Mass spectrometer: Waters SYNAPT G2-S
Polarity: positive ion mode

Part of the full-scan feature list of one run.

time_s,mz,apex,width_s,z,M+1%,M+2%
376,241.032,5.4e2,4,-,-,-
377,204.069,1.2e3,6,-,-,-
377,198.124,1.1e3,20,-,-,-
377,335.096,7.5e2,18,-,-,-
377,273.076,7.3e2,9,-,-,-
378,326.088,1.5e3,7,-,-,-
378,154.134,1.1e3,18,-,-,-
378,327.088,6.7e2,6,-,-,-
379,298.093,6.5e2,6,-,-,-
379,323.217,6.0e2,5,-,-,-
380,447.092,2.2e3,9,1,19,-
380,461.260,7.1e2,5,-,-,-
380,171.096,4.7e2,14,-,-,-
381,592.298,1.6e3,9,1,40,-
381,263.146,1.5e3,15,-,-,-
381,114.066,9.1e2,19,-,-,-
381,173.092,6.9e2,8,-,-,-
381,170.033,4.6e2,8,-,-,-
382,346.055,1.4e3,8,-,-,-
382,335.101,1.1e3,16,-,-,-
382,196.058,7.9e2,13,-,-,-
382,136.049,7.6e2,15,-,-,-
382,310.177,5.8e2,23,-,-,-
382,109.076,5.7e2,13,-,-,-
382,135.031,5.0e2,7,-,-,-
383,395.097,8.6e2,13,1,26,50
384,244.130,1.1e3,7,-,-,-
384,203.140,1.1e3,25,-,-,-
384,168.066,9.8e2,4,-,-,-
384,264.160,6.2e2,10,-,-,-
385,217.155,7.3e2,16,-,-,-
385,159.076,6.4e2,18,-,-,-
385,169.035,6.0e2,4,-,-,-
385,260.113,5.1e2,15,-,-,-
386,276.159,5.7e2,5,-,-,-
386,192.123,5.0e2,9,-,-,-
386,591.128,4.9e2,5,-,-,-
387,281.100,1.2e3,6,1,21,-
387,266.151,1.0e3,7,-,-,-
387,238.144,5.4e2,8,-,-,-
389,290.150,2.4e3,7,1,15,-
389,190.144,2.4e3,8,1,11,-
389,382.110,9.9e2,6,-,-,-
390,180.102,1.3e3,14,-,-,-
391,203.104,4.9e2,7,-,-,-
391,146.081,4.6e2,8,-,-,-
392,126.055,2.2e3,10,-,-,-
392,271.060,1.6e3,5,1,27,-
392,211.144,1.5e3,6,-,-,-
392,319.127,1.3e3,18,-,-,-
392,686.205,6.8e2,9,-,-,-
392,120.065,5.4e2,10,-,-,-
392,128.070,5.2e2,9,-,-,-
393,283.139,6.5e2,12,-,-,-
393,297.729,5.3e2,8,-,-,-
394,118.061,2.3e3,14,-,-,-
394,190.119,2.3e3,8,1,11,-
394,251.139,1.4e3,11,-,-,-
394,247.140,5.2e2,13,-,-,-
395,144.114,6.3e2,4,-,-,-
395,167.071,5.4e2,13,-,-,-
395,293.150,4.6e2,7,-,-,-
396,228.069,9.6e2,7,-,-,-
397,112.076,8.1e2,7,-,-,-
397,246.080,6.5e2,9,-,-,-
397,243.145,6.3e2,24,-,-,-
398,111.056,1.2e3,7,-,-,-
398,175.108,8.2e2,8,-,-,-
398,271.141,6.2e2,7,-,-,-
398,707.222,6.0e2,15,-,-,-
399,245.113,1.1e3,7,-,-,-
399,561.149,5.5e2,10,-,-,-
400,346.221,2.4e3,8,1,22,-
400,156.102,2.1e3,6,1,12,-
400,316.212,1.6e3,5,1,21,-
400,332.133,9.1e2,5,-,-,-
400,707.214,8.4e2,16,-,-,-
400,362.096,6.3e2,11,-,-,-
400,335.073,6.3e2,6,-,-,-
400,410.104,6.2e2,6,-,-,-
400,203.053,5.5e2,10,-,-,-
400,151.039,5.5e2,5,-,-,-
401,141.066,1.5e3,5,-,-,-
401,273.108,1.4e3,5,-,-,-
401,132.066,1.3e3,6,-,-,-
401,315.166,1.1e3,7,-,-,-
401,260.122,5.1e2,11,-,-,-
401,114.055,5.0e2,7,-,-,-
401,307.102,4.6e2,21,-,-,-
402,270.064,2.0e3,9,-,-,-
402,367.149,1.6e3,15,-,-,-
402,109.028,1.2e3,16,-,-,-
402,273.180,1.1e3,12,1,24,-
402,130.097,1.1e3,8,-,-,-
402,259.081,9.7e2,14,-,-,-
402,180.087,9.5e2,18,-,-,-
402,253.070,6.3e2,20,-,-,-
402,208.096,6.0e2,7,-,-,-
402,441.091,5.5e2,12,-,-,-
403,360.150,2.6e3,8,1,13,-
403,289.091,1.8e3,17,-,-,-
403,212.091,1.4e3,13,-,-,-
403,702.263,1.1e3,7,-,-,-
403,271.081,9.7e2,7,-,-,-
403,142.086,8.7e2,20,-,-,-
403,286.176,8.6e2,12,-,-,-
403,343.123,7.8e2,10,-,-,-
403,216.123,7.3e2,7,-,-,-
403,252.054,7.2e2,8,-,-,-
403,198.097,6.8e2,8,-,-,-
403,380.154,6.3e2,14,-,-,-
403,508.273,6.0e2,7,-,-,-
403,723.186,5.6e2,9,-,-,-
405,298.092,1.1e3,7,-,-,-
405,213.123,7.6e2,19,-,-,-
405,425.114,5.5e2,16,1,37,-
405,707.204,4.6e2,9,-,-,-
406,258.097,1.2e3,10,-,-,-
406,323.160,7.5e2,8,1,35,-
406,242.112,5.2e2,15,-,-,-
407,289.175,1.8e3,8,-,-,-
407,247.165,1.1e3,18,-,-,-
407,247.057,5.6e2,5,-,-,-
407,302.086,4.9e2,7,-,-,-
408,338.087,1.5e3,5,1,38,-
408,311.075,5.2e2,12,-,-,-
408,835.237,4.6e2,14,-,-,-
409,244.129,2.0e3,5,-,-,-
409,182.081,1.6e3,7,-,-,-
409,176.091,1.3e3,5,-,-,-
409,311.158,1.1e3,8,-,-,-
409,235.107,7.7e2,13,-,-,-
409,428.189,5.7e2,4,-,-,-
409,415.179,4.6e2,6,-,-,-
410,230.114,1.1e3,26,-,-,-
410,305.160,1.1e3,7,1,30,-
410,759.220,1.1e3,49,-,-,-
410,219.047,8.1e2,6,-,-,-
410,261.045,6.0e2,5,-,-,-
410,143.081,5.3e2,18,-,-,-
410,241.119,5.0e2,14,-,-,-
411,154.050,2.2e3,5,-,-,-
411,448.060,1.8e3,4,-,-,-
411,335.072,1.6e3,5,-,-,-
411,410.103,1.3e3,5,-,-,-
411,432.086,1.2e3,4,-,-,-
411,147.076,7.4e2,22,-,-,-
411,191.047,7.2e2,6,-,-,-
411,761.218,6.7e2,17,-,-,-
411,138.055,6.4e2,23,-,-,-
412,275.069,1.9e3,20,-,-,-
412,422.101,1.9e3,20,-,-,-
412,491.098,1.8e3,19,-,-,-
412,283.128,1.2e3,7,-,-,-
412,182.092,9.0e2,8,-,-,-
412,307.078,7.1e2,8,-,-,-
412,350.170,6.7e2,8,-,-,-
412,338.171,6.1e2,8,-,-,-
412,498.135,5.0e2,19,-,-,-
413,341.169,1.5e3,6,1,27,-
413,224.128,1.2e3,9,-,-,-
413,311.122,6.6e2,7,-,-,-
413,100.076,6.4e2,17,-,-,-
414,200.102,2.2e3,17,1,14,-
414,519.113,1.7e3,16,-,-,-
414,295.165,1.5e3,18,-,-,-
414,120.081,1.3e3,18,-,-,-
414,189.033,1.3e3,20,-,-,-
414,157.097,1.1e3,17,-,-,-
414,342.191,8.7e2,5,-,-,-
414,175.119,7.5e2,18,-,-,-
414,196.097,6.9e2,9,-,-,-
414,458.464,6.7e2,10,-,-,-
414,278.102,6.4e2,6,-,-,-
414,115.086,5.7e2,18,-,-,-
415,158.081,2.1e3,15,1,12,-
415,116.070,1.3e3,25,-,-,-
415,291.144,1.1e3,16,-,-,-
415,158.093,5.7e2,16,-,-,-
415,113.071,4.8e2,16,-,-,-
416,166.053,1.5e3,19,-,-,-
416,276.155,6.7e2,5,-,-,-
416,536.090,6.3e2,18,-,-,-
416,314.083,5.5e2,17,-,-,-
416,188.036,5.1e2,12,-,-,-
418,152.034,2.3e3,7,-,-,-
418,170.064,6.0e2,17,-,-,-
418,459.474,5.0e2,35,-,-,-
418,156.065,4.9e2,21,-,-,-
419,171.065,2.2e3,7,-,-,-
419,347.096,1.5e3,7,1,15,-
419,271.059,7.3e2,5,-,-,-
419,213.134,5.5e2,16,-,-,-
419,333.117,5.5e2,8,-,-,-
420,547.104,1.9e3,7,-,-,-
420,281.112,1.3e3,8,-,-,-
420,243.066,8.4e2,6,-,-,-
420,531.129,7.3e2,12,-,-,-
420,102.055,4.6e2,14,-,-,-
421,453.142,2.6e3,19,-,-,-
421,497.132,2.2e3,19,-,-,-
421,475.124,1.4e3,21,1,24,-
421,383.047,6.9e2,17,-,-,-
421,238.071,5.9e2,22,-,-,-
421,520.116,5.6e2,9,-,-,-
422,367.074,9.7e2,12,-,-,-
422,174.076,9.7e2,9,-,-,-
422,628.184,6.2e2,5,-,-,-
422,492.102,6.0e2,14,-,-,-
422,393.100,5.6e2,7,-,-,-
423,296.065,2.4e3,19,1,13,-
423,173.092,1.5e3,37,1,13,-
423,334.337,7.4e2,35,-,-,-
423,243.134,5.6e2,14,-,-,-
423,236.992,5.5e2,6,-,-,-
423,459.085,5.4e2,7,-,-,-
424,130.050,2.5e3,18,-,-,-
424,280.091,2.0e3,13,1,12,-
424,140.107,1.1e3,6,-,-,-
424,289.138,9.4e2,6,-,-,-
424,311.121,9.0e2,10,-,-,-
424,132.102,7.4e2,10,-,-,-
425,221.018,7.0e2,11,-,-,-
425,185.128,5.3e2,16,-,-,-
425,492.098,5.0e2,9,-,-,-
425,332.091,4.8e2,9,-,-,-
426,141.102,7.4e2,7,-,-,-
426,170.080,7.2e2,11,-,-,-
427,395.094,1.2e3,16,-,-,-
427,270.064,9.4e2,9,-,-,-
427,162.055,7.7e2,12,-,-,-
428,362.216,1.3e3,6,-,-,-
428,610.317,1.0e3,22,-,-,-
428,156.076,9.4e2,18,-,-,-
428,332.206,9.1e2,7,-,-,-
428,128.107,8.4e2,12,-,-,-
428,345.175,5.0e2,10,-,-,-
428,218.102,5.0e2,14,-,-,-
430,110.071,1.2e3,16,-,-,-
430,253.152,9.4e2,7,-,-,-
430,302.181,6.7e2,10,-,-,-
431,109.076,1.9e3,13,-,-,-
431,326.170,1.8e3,8,1,21,-
431,126.102,1.4e3,15,-,-,-
431,128.070,1.2e3,22,-,-,-
431,175.082,8.7e2,16,-,-,-
431,133.061,7.3e2,14,-,-,-
431,164.064,6.2e2,21,-,-,-
431,153.065,6.2e2,10,-,-,-
431,229.130,5.7e2,15,-,-,-
431,243.145,4.7e2,21,-,-,-
431,272.124,4.6e2,13,-,-,-
432,210.076,1.6e3,5,-,-,-
432,330.190,1.3e3,10,-,-,-
432,292.101,1.2e3,7,-,-,-
432,191.102,1.1e3,19,-,-,-
432,332.095,1.0e3,12,-,-,-
432,192.032,5.9e2,11,-,-,-
432,179.035,5.8e2,6,-,-,-
432,197.043,5.3e2,6,-,-,-
433,296.160,2.4e3,9,1,16,-
433,247.128,2.1e3,7,1,20,-
433,393.167,1.5e3,5,1,25,-
433,233.149,1.4e3,19,-,-,-
433,201.123,1.2e3,25,-,-,-
433,331.160,1.1e3,10,1,32,-
433,132.011,9.8e2,6,-,-,-
433,244.117,8.5e2,7,-,-,-
433,348.067,7.0e2,15,-,-,-
433,109.028,6.8e2,21,-,-,-
433,318.164,6.4e2,12,-,-,-
433,317.178,6.3e2,4,-,-,-
433,114.065,4.9e2,12,-,-,-
433,199.144,4.6e2,15,-,-,-
433,232.117,4.6e2,8,-,-,-
434,289.090,9.3e2,14,-,-,-
434,834.235,6.6e2,13,-,-,-
434,197.080,6.4e2,18,-,-,-
434,190.122,5.4e2,3,-,-,-
434,416.152,5.3e2,15,-,-,-
434,325.173,5.0e2,7,-,-,-
434,196.060,4.7e2,12,-,-,-
434,179.070,4.6e2,8,-,-,-
435,126.055,2.1e3,19,-,-,-
435,302.086,1.4e3,15,-,-,-
435,256.081,9.7e2,7,-,-,-
435,175.144,8.1e2,9,-,-,-
435,167.069,7.6e2,9,-,-,-
435,357.212,6.8e2,26,-,-,-
435,395.096,6.4e2,8,-,-,-
435,239.138,6.3e2,7,-,-,-
435,413.190,5.7e2,10,-,-,-
435,459.089,5.1e2,5,-,-,-
436,127.039,2.3e3,20,-,-,-
436,227.091,9.7e2,9,-,-,-
436,209.080,6.3e2,6,-,-,-
436,177.054,5.2e2,6,-,-,-
436,361.151,4.8e2,19,-,-,-
437,180.101,9.5e2,17,-,-,-
437,267.585,5.8e2,16,-,-,-
437,138.021,5.6e2,13,-,-,-
437,346.123,5.1e2,16,-,-,-
438,533.258,2.6e3,6,1,19,-
438,342.138,2.4e3,17,1,18,-
438,524.235,2.3e3,6,-,-,-
438,305.088,7.6e2,10,-,-,-
438,180.087,7.3e2,7,-,-,-
438,125.000,6.1e2,7,-,-,-
438,197.045,6.0e2,12,-,-,-
438,267.478,4.6e2,14,-,-,-
439,317.160,1.8e3,17,-,-,-
439,324.128,1.6e3,18,-,-,-
439,267.627,8.3e2,7,-,-,-
439,267.640,6.4e2,9,-,-,-
439,426.196,6.3e2,16,-,-,-
439,810.425,5.4e2,5,-,-,-
439,267.598,5.3e2,8,-,-,-
440,360.149,2.6e3,18,-,-,-
440,267.720,7.8e2,6,-,-,-
440,196.061,5.1e2,10,-,-,-
442,330.190,1.5e3,5,-,-,-
442,292.102,1.4e3,10,-,-,-
442,438.195,7.7e2,26,1,34,-
442,260.123,6.4e2,21,-,-,-
442,267.605,5.6e2,16,-,-,-
442,267.516,5.1e2,9,-,-,-
442,144.065,4.8e2,15,-,-,-
442,738.374,4.6e2,9,-,-,-
443,686.197,8.5e2,17,-,-,-
443,167.033,8.2e2,17,-,-,-
443,235.056,6.6e2,9,-,-,-
443,121.028,6.5e2,13,-,-,-
443,147.113,6.3e2,8,-,-,-
443,137.059,6.0e2,7,-,-,-
444,408.147,9.4e2,17,-,-,-
444,162.076,8.2e2,18,-,-,-
444,289.092,7.7e2,6,-,-,-
444,197.081,7.4e2,11,-,-,-
444,267.662,6.1e2,9,-,-,-
444,267.680,5.8e2,9,-,-,-
444,267.579,5.2e2,16,-,-,-
445,626.311,1.9e3,7,1,29,-
445,393.168,1.8e3,4,-,-,-
445,239.139,6.2e2,5,-,-,-
445,181.086,4.7e2,18,-,-,-
445,611.181,4.7e2,10,-,-,-
445,362.096,4.5e2,11,-,-,-
446,377.144,9.0e2,5,-,-,-
446,134.096,6.2e2,6,-,-,-
446,456.206,5.3e2,17,-,-,-
446,150.056,5.3e2,5,-,-,-
446,267.179,5.0e2,10,-,-,-
447,267.644,8.9e2,8,1,26,-
447,267.668,6.9e2,8,-,-,-
447,279.098,5.4e2,15,-,-,-
447,267.511,5.2e2,6,-,-,-
447,164.106,5.1e2,20,-,-,-
448,249.123,2.0e3,17,1,18,-
448,179.117,1.0e3,20,-,-,-
448,451.122,7.9e2,5,-,-,-
448,267.689,7.4e2,10,-,-,-
448,267.702,7.3e2,4,-,-,-
448,267.675,7.1e2,10,-,-,-
448,314.123,5.5e2,19,-,-,-
448,267.711,5.1e2,13,-,-,-
449,533.258,2.4e3,5,1,25,-
449,154.086,1.6e3,18,-,-,-
449,267.592,8.8e2,6,-,-,-
449,267.631,7.8e2,9,-,-,-
449,216.086,6.2e2,29,-,-,-
449,267.540,5.7e2,5,-,-,-
449,267.731,5.6e2,9,-,-,-
449,267.618,4.6e2,11,-,-,-
450,812.440,1.4e3,9,1,43,-
450,128.107,7.9e2,9,-,-,-
450,267.470,6.5e2,9,-,-,-
450,644.240,5.2e2,7,-,-,-
451,442.096,1.3e3,7,-,-,-
451,234.096,8.9e2,23,-,-,-
451,188.091,4.6e2,19,-,-,-
452,685.238,1.4e3,11,1,31,-
452,686.202,9.1e2,16,-,-,-
452,667.226,7.3e2,14,-,-,-
452,723.192,6.9e2,9,-,-,-
452,596.300,6.6e2,11,-,-,-
454,185.056,1.4e3,6,-,-,-
454,174.075,1.2e3,5,-,-,-
454,327.154,1.2e3,20,-,-,-
454,810.424,1.1e3,6,1,38,-
454,336.107,1.1e3,11,1,23,-
454,326.120,1.1e3,7,-,-,-
454,160.075,1.0e3,15,-,-,-
454,128.070,9.1e2,7,-,-,-
454,168.029,9.0e2,6,-,-,-
454,177.102,7.0e2,9,-,-,-
454,340.159,6.0e2,8,-,-,-
454,256.092,5.6e2,9,-,-,-
454,242.113,4.9e2,10,-,-,-
454,240.134,4.6e2,21,-,-,-
455,296.159,2.1e3,9,1,14,-
